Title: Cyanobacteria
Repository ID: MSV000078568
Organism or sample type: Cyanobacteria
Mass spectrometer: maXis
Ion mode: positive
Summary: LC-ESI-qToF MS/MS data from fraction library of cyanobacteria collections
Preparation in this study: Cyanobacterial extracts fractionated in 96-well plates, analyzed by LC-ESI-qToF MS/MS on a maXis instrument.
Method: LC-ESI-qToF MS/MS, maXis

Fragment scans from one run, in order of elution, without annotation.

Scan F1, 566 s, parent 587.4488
• 251.159 67
• 255.155 72
• 301.215 91
• 356.012 73
• 367.279 84
• 454.387 73
• 555.351 79
• 576.161 68
• 585.413 113
• 587.451 1000

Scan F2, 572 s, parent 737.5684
• 226.962 78
• 301.136 56
• 333.106 61
• 367.158 53
• 382.313 60
• 395.319 56
• 405.234 54
• 523.569 60
• 735.478 65
• 737.570 1000

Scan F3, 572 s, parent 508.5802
• 98.108 106
• 226.952 83
• 312.086 83
• 394.165 88
• 447.039 94
• 463.559 81
• 474.307 86
• 496.334 96
• 505.350 86
• 508.581 1000

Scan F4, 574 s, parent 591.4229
• 181.125 88
• 219.114 82
• 226.946 102
• 249.082 112
• 252.874 84
• 521.258 89
• 576.410 84
• 589.113 98
• 589.424 125
• 591.423 1000

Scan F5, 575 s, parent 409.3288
• 123.120 51
• 145.099 47
• 173.013 49
• 208.131 51
• 251.194 46
• 273.143 52
• 311.246 50
• 367.249 53
• 391.349 60
• 409.328 1000

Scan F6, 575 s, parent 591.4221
• 205.061 76
• 219.149 67
• 226.956 66
• 316.957 78
• 434.193 73
• 560.193 70
• 588.404 100
• 589.398 195
• 589.434 162
• 591.422 1000

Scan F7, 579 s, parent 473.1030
• 116.053 145
• 128.142 63
• 172.115 430
• 270.032 66
• 271.021 68
• 412.175 72
• 430.225 82
• 471.105 1000
• 471.334 73
• 473.101 789

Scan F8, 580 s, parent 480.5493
• 168.066 94
• 184.886 97
• 367.322 79
• 379.269 79
• 382.315 79
• 433.260 105
• 437.092 82
• 446.278 79
• 478.302 82
• 480.547 1000

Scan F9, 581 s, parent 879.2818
• 172.115 119
• 173.121 50
• 226.950 44
• 286.045 69
• 288.034 60
• 471.105 1000
• 472.105 138
• 473.102 426
• 474.105 168
• 475.101 60

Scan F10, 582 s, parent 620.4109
• 216.928 70
• 226.948 89
• 263.124 90
• 264.096 60
• 314.252 72
• 545.259 104
• 617.451 78
• 617.931 167
• 618.423 85
• 620.410 1000

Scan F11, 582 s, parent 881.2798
• 172.118 377
• 226.954 89
• 373.085 89
• 404.878 89
• 456.838 101
• 471.103 1000
• 472.106 542
• 473.102 859
• 474.103 341
• 475.095 212

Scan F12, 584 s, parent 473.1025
• 116.051 144
• 138.924 73
• 161.089 73
• 172.112 429
• 226.954 73
• 469.150 83
• 471.106 1000
• 471.290 86
• 471.330 91
• 473.106 519

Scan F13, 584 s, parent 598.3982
• 161.044 90
• 257.096 95
• 362.925 113
• 371.214 81
• 472.112 79
• 519.374 81
• 532.317 91
• 596.413 97
• 596.484 102
• 598.396 1000

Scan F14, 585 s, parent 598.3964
• 121.062 81
• 226.945 137
• 253.112 81
• 291.207 77
• 371.231 97
• 506.236 97
• 569.084 97
• 595.938 163
• 596.607 81
• 598.398 1000

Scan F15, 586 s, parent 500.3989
• 158.968 147
• 184.887 127
• 198.149 70
• 226.952 259
• 230.931 77
• 362.921 110
• 373.100 77
• 376.329 74
• 498.807 72
• 500.399 1000

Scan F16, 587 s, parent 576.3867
• 174.064 87
• 207.101 220
• 219.090 93
• 319.218 99
• 336.259 93
• 455.835 87
• 569.274 91
• 574.417 168
• 574.447 174
• 576.385 1000

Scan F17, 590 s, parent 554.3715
• 417.732 73
• 429.107 73
• 537.025 74
• 539.038 79
• 543.378 102
• 543.876 100
• 544.379 91
• 551.346 82
• 552.394 100
• 554.367 1000

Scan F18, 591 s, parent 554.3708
• 149.063 38
• 336.248 34
• 485.345 46
• 489.318 34
• 539.498 47
• 543.375 42
• 543.876 96
• 550.610 38
• 552.389 115
• 554.370 1000

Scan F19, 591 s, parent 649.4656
• 158.963 95
• 195.093 110
• 225.120 104
• 379.907 95
• 442.875 97
• 494.009 122
• 646.494 178
• 647.440 296
• 647.501 211
• 649.462 1000

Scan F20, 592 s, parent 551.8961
• 243.155 602
• 255.289 670
• 336.248 534
• 436.352 500
• 442.330 489
• 472.895 489
• 478.034 534
• 485.353 1000
• 491.023 625
• 548.328 511

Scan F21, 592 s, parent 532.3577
• 197.122 47
• 226.951 56
• 260.178 45
• 329.241 58
• 395.731 47
• 467.135 70
• 529.366 87
• 529.908 46
• 530.377 58
• 532.356 1000

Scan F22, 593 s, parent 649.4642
• 223.166 114
• 408.224 110
• 430.920 122
• 447.913 114
• 484.228 118
• 563.354 103
• 645.511 124
• 646.486 162
• 647.435 194
• 649.459 1000

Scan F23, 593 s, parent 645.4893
• 155.063 194
• 219.064 145
• 226.958 221
• 239.094 166
• 296.135 166
• 313.102 232
• 350.103 149
• 564.350 149
• 642.960 204
• 645.492 1000

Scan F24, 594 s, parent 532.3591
• 158.967 88
• 181.130 90
• 219.135 86
• 341.337 86
• 347.264 75
• 465.220 167
• 498.305 77
• 511.507 77
• 529.369 132
• 532.358 1000

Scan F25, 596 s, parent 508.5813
• 121.106 67
• 166.081 66
• 173.118 67
• 262.176 70
• 323.224 75
• 336.241 66
• 358.767 64
• 361.831 63
• 505.377 67
• 508.582 1000

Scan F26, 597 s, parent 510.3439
• 158.962 47
• 195.099 46
• 290.158 54
• 373.727 64
• 374.228 48
• 490.798 44
• 499.350 86
• 508.373 55
• 508.580 1000
• 510.344 430

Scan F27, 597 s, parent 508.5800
• 194.085 55
• 248.197 54
• 248.777 54
• 262.914 64
• 356.091 54
• 471.107 75
• 499.350 55
• 506.307 59
• 506.569 89
• 508.581 1000

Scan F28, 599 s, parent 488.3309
• 215.105 77
• 216.925 91
• 220.932 75
• 226.948 124
• 352.896 71
• 452.708 79
• 471.382 93
• 477.107 71
• 478.338 71
• 488.333 1000

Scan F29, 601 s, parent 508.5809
• 101.012 57
• 221.172 78
• 226.954 116
• 256.263 56
• 373.396 61
• 469.354 65
• 505.451 59
• 506.357 76
• 506.572 73
• 508.580 1000

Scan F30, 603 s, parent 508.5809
• 210.114 41
• 347.371 37
• 373.208 44
• 375.318 39
• 455.138 43
• 471.127 72
• 505.409 39
• 506.366 41
• 506.545 40
• 508.581 1000

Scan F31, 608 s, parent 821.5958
• 242.930 87
• 285.155 89
• 378.893 83
• 406.153 87
• 413.271 79
• 457.383 79
• 495.315 83
• 549.028 83
• 672.446 95
• 821.597 1000

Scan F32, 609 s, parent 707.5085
• 226.948 207
• 235.126 108
• 256.114 75
• 307.902 91
• 393.297 144
• 394.070 78
• 394.296 196
• 495.311 113
• 705.468 124
• 707.505 1000

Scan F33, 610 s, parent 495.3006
• 158.964 12
• 226.951 28
• 242.282 11
• 270.315 7
• 358.149 6
• 361.323 7
• 381.290 7
• 492.432 7
• 493.545 13
• 495.300 1000

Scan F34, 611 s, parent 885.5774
• 410.477 89
• 413.268 429
• 414.269 135
• 494.564 257
• 495.299 1000
• 495.575 184
• 496.303 462
• 496.574 80
• 497.297 94
• 885.580 104

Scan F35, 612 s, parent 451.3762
• 155.994 34
• 165.164 27
• 203.184 27
• 235.123 29
• 259.007 24
• 407.316 32
• 410.258 32
• 413.264 30
• 419.024 34
• 451.375 1000

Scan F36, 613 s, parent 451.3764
• 114.094 64
• 183.875 50
• 268.859 55
• 270.330 58
• 271.319 63
• 301.143 54
• 338.350 57
• 413.263 95
• 449.192 50
• 451.376 1000

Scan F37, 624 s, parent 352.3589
• 97.100 108
• 125.133 173
• 139.147 112
• 186.013 97
• 209.151 87
• 266.138 93
• 314.189 281
• 331.405 89
• 350.183 173
• 352.355 1000

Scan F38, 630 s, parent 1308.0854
• 362.934 47
• 403.294 59
• 451.353 1000
• 452.356 351
• 453.364 63
• 469.368 246
• 470.358 85
• 879.718 499
• 880.720 259
• 881.721 119

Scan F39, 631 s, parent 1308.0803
• 226.952 114
• 451.354 1000
• 452.359 425
• 469.360 244
• 470.368 101
• 764.109 99
• 879.722 437
• 880.727 285
• 881.766 106
• 882.852 110

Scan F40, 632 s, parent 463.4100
• 143.107 279
• 185.883 279
• 226.953 741
• 228.905 247
• 243.286 272
• 365.299 291
• 367.367 260
• 390.310 247
• 460.807 272
• 463.412 1000

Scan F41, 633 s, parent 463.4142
• 124.896 286
• 214.251 310
• 226.953 375
• 230.915 256
• 263.130 250
• 270.317 292
• 365.204 381
• 411.370 369
• 439.893 286
• 463.414 1000

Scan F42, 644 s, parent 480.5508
• 145.061 40
• 209.944 43
• 242.287 61
• 256.300 51
• 274.159 39
• 346.897 40
• 477.345 40
• 478.295 49
• 478.574 40
• 480.551 1000

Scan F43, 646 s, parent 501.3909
• 158.966 169
• 226.951 1000
• 294.944 130
• 320.865 160
• 362.928 212
• 370.334 138
• 388.855 129
• 456.842 93
• 457.329 114
• 501.386 342

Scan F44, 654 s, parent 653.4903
• 158.964 174
• 226.950 221
• 371.177 93
• 379.921 107
• 430.911 140
• 443.935 119
• 447.916 117
• 650.340 97
• 651.414 93
• 653.495 1000

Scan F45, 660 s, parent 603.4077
• 158.964 260
• 226.952 980
• 362.928 505
• 430.916 277
• 431.925 132
• 521.767 131
• 566.887 150
• 600.406 140
• 601.467 385
• 603.410 1000

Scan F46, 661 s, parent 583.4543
• 226.950 77
• 378.893 60
• 444.870 93
• 446.900 62
• 447.905 80
• 580.642 91
• 581.420 65
• 581.473 69
• 581.635 62
• 583.457 1000

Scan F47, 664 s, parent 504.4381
• 320.859 167
• 333.314 255
• 349.288 132
• 362.306 150
• 371.158 174
• 374.306 289
• 486.426 172
• 502.354 127
• 502.509 150
• 504.439 1000

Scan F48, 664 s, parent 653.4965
• 175.042 124
• 226.949 231
• 282.309 102
• 291.217 100
• 324.330 107
• 447.904 185
• 584.388 105
• 638.768 124
• 651.479 142
• 653.495 1000

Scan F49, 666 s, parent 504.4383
• 184.890 251
• 226.950 299
• 234.187 236
• 252.874 218
• 320.865 598
• 374.301 959
• 388.855 236
• 414.790 229
• 501.343 576
• 504.435 1000

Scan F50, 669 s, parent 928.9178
• 226.952 250
• 353.800 99
• 362.927 88
• 410.448 86
• 494.564 1000
• 495.479 110
• 495.565 600
• 496.571 124
• 519.365 107
• 624.349 91

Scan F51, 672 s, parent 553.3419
• 237.080 38
• 356.166 38
• 364.284 39
• 441.220 212
• 442.232 48
• 492.546 42
• 497.279 1000
• 498.281 343
• 499.284 69
• 499.346 38

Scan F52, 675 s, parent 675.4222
• 109.099 60
• 146.117 125
• 158.965 69
• 235.138 74
• 472.903 65
• 473.834 65
• 494.569 76
• 673.488 69
• 673.565 76
• 675.422 1000

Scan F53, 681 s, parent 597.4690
• 91.983 96
• 158.961 126
• 226.950 280
• 362.927 275
• 430.925 92
• 566.896 92
• 594.498 108
• 595.372 99
• 595.467 121
• 597.467 1000

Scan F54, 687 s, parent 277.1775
• 142.118 57
• 149.117 60
• 151.954 57
• 183.989 61
• 236.048 102
• 237.059 101
• 254.059 195
• 256.063 141
• 275.126 71
• 277.177 1000

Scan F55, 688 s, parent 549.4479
• 179.081 78
• 226.955 78
• 244.950 91
• 350.223 94
• 460.432 114
• 466.460 86
• 497.275 135
• 547.362 200
• 547.437 118
• 549.451 1000

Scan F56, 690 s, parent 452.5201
• 190.976 45
• 226.948 66
• 228.271 41
• 273.162 39
• 320.225 39
• 323.213 43
• 382.310 44
• 449.868 42
• 450.366 105
• 452.518 1000

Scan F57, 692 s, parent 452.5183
• 226.951 42
• 228.950 46
• 381.288 41
• 384.317 71
• 417.412 41
• 419.835 41
• 449.200 50
• 450.292 48
• 450.372 75
• 452.519 1000

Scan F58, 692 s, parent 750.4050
• 226.950 242
• 430.914 83
• 495.576 105
• 569.226 112
• 693.363 76
• 709.379 1000
• 710.382 506
• 711.377 501
• 712.379 204
• 713.386 159

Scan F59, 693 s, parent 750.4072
• 226.949 67
• 320.874 78
• 495.568 65
• 709.379 1000
• 710.382 455
• 710.459 66
• 711.379 699
• 712.386 197
• 713.380 88
• 746.845 156

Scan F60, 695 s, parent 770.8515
• 158.963 337
• 226.952 1000
• 285.179 160
• 360.952 184
• 362.926 244
• 430.917 317
• 498.898 432
• 498.944 164
• 566.890 240
• 634.877 230

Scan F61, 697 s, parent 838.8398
• 158.963 219
• 226.951 1000
• 227.959 146
• 362.929 261
• 430.915 244
• 431.923 136
• 498.909 119
• 566.889 276
• 634.881 138
• 800.306 136

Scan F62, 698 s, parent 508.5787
• 226.949 1000
• 256.262 977
• 259.200 477
• 269.206 442
• 283.280 523
• 284.292 919
• 351.054 535
• 395.154 453
• 451.807 488
• 464.313 477

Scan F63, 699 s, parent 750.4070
• 693.349 40
• 709.380 1000
• 710.384 464
• 711.381 513
• 712.383 214
• 713.386 37
• 750.408 32

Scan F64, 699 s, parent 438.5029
• 191.904 56
• 253.879 50
• 262.179 46
• 311.183 46
• 312.321 52
• 314.361 43
• 357.144 42
• 373.162 50
• 436.377 45
• 438.501 1000

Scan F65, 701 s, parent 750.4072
• 693.347 25
• 709.381 1000
• 710.384 494
• 711.380 512
• 712.382 188
• 713.387 35

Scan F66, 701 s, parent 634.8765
• 158.964 556
• 159.968 133
• 226.952 1000
• 333.197 124
• 355.278 149
• 362.926 715
• 430.910 471
• 431.922 218
• 498.905 209
• 536.578 180

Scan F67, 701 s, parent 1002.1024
• 175.955 87
• 200.952 89
• 226.952 256
• 362.925 120
• 388.853 109
• 431.931 84
• 494.564 1000
• 495.568 309
• 566.901 125
• 944.565 84

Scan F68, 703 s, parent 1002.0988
• 158.960 239
• 226.950 506
• 362.924 118
• 494.567 1000
• 495.569 362
• 496.566 160
• 702.853 178
• 770.863 154
• 998.683 121
• 999.589 129

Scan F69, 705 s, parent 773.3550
• 158.967 320
• 226.952 1000
• 362.927 239
• 417.010 273
• 430.910 210
• 431.927 162
• 473.074 355
• 474.072 190
• 498.898 436
• 773.356 656

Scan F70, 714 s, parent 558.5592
• 206.117 67
• 218.926 76
• 226.951 147
• 284.913 64
• 413.194 70
• 426.394 67
• 487.409 73
• 510.554 67
• 555.842 67
• 558.555 1000

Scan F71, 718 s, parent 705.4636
• 158.964 381
• 226.951 1000
• 305.079 164
• 345.166 151
• 362.928 304
• 430.913 909
• 431.917 200
• 498.895 293
• 702.856 153
• 703.452 525

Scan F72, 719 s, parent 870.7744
• 158.966 151
• 226.950 1000
• 227.952 110
• 273.145 147
• 376.325 121
• 430.912 270
• 498.899 149
• 566.886 231
• 829.754 127
• 838.831 125

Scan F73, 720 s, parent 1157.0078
• 226.951 175
• 362.928 43
• 430.916 54
• 494.565 1000
• 495.570 369
• 496.578 65
• 498.899 86
• 685.438 46
• 1127.836 42
• 1157.014 89

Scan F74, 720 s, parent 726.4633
• 685.435 1000
• 686.438 520
• 687.440 129

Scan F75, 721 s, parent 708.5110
• 439.201 177
• 495.263 441
• 496.269 187
• 551.328 242
• 552.332 143
• 607.390 108
• 663.454 751
• 664.456 440
• 665.461 136
• 708.513 1000

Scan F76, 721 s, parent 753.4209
• 362.922 101
• 685.436 1000
• 686.442 641
• 687.434 123
• 709.382 880
• 710.381 731
• 711.381 417
• 712.380 275
• 713.389 118
• 753.418 123

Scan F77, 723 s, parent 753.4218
• 226.952 80
• 685.434 1000
• 686.437 542
• 687.440 172
• 709.380 397
• 710.380 346
• 711.380 412
• 712.380 199
• 713.384 140
• 753.418 132

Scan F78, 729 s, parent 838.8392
• 158.962 131
• 226.951 1000
• 247.843 135
• 363.928 128
• 430.908 177
• 566.890 362
• 634.870 171
• 702.857 132
• 770.855 169
• 834.606 117

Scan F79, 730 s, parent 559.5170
• 64.021 68
• 95.073 70
• 140.045 62
• 226.925 60
• 273.148 80
• 289.917 68
• 326.898 63
• 354.875 56
• 556.551 81
• 559.515 1000

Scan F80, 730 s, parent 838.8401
• 158.965 132
• 196.103 108
• 226.952 1000
• 227.951 129
• 362.923 134
• 430.913 503
• 566.890 352
• 634.874 250
• 702.869 266
• 703.856 156

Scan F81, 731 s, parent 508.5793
• 254.282 83
• 256.300 74
• 266.281 70
• 279.065 60
• 371.158 47
• 461.384 59
• 466.491 57
• 505.449 50
• 506.560 63
• 508.577 1000

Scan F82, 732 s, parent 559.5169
• 158.965 52
• 334.288 52
• 400.143 56
• 451.520 55
• 511.859 53
• 557.135 86
• 557.433 62
• 557.465 87
• 557.496 96
• 559.518 1000

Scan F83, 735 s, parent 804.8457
• 146.116 308
• 226.951 1000
• 227.949 181
• 362.928 259
• 430.909 206
• 498.900 144
• 634.871 266
• 668.709 111
• 702.879 144
• 802.523 155

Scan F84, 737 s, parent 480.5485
• 174.934 100
• 226.949 132
• 255.299 119
• 256.261 100
• 270.320 121
• 371.153 95
• 413.263 89
• 478.379 136
• 479.013 89
• 480.549 1000

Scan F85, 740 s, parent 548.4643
• 270.240 214
• 294.936 68
• 298.273 208
• 299.278 84
• 326.307 328
• 327.314 110
• 545.364 153
• 545.552 87
• 546.549 69
• 548.464 1000

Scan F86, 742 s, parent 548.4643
• 226.952 69
• 270.243 221
• 298.274 118
• 299.275 62
• 326.304 213
• 327.306 62
• 545.365 94
• 545.535 57
• 546.512 61
• 548.464 1000

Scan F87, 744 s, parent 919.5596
• 226.949 1000
• 227.954 319
• 362.930 481
• 430.908 481
• 447.900 325
• 497.399 344
• 531.256 369
• 579.423 381
• 592.253 387
• 919.548 456

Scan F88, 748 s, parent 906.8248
• 226.952 1000
• 362.928 429
• 494.566 194
• 498.905 258
• 566.889 245
• 634.875 614
• 702.866 294
• 770.853 273
• 838.843 230
• 903.561 282

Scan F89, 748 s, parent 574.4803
• 226.945 82
• 305.170 77
• 334.073 73
• 340.352 88
• 371.173 75
• 505.815 82
• 528.398 81
• 572.360 82
• 572.538 157
• 574.479 1000

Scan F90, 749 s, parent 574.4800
• 230.951 59
• 268.967 57
• 273.145 80
• 308.328 59
• 309.101 59
• 374.212 77
• 410.125 76
• 498.923 89
• 572.565 83
• 574.481 1000

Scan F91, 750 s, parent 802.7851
• 146.117 144
• 158.963 225
• 226.951 1000
• 329.112 113
• 362.922 249
• 420.823 103
• 430.912 352
• 498.902 383
• 624.846 107
• 634.870 126
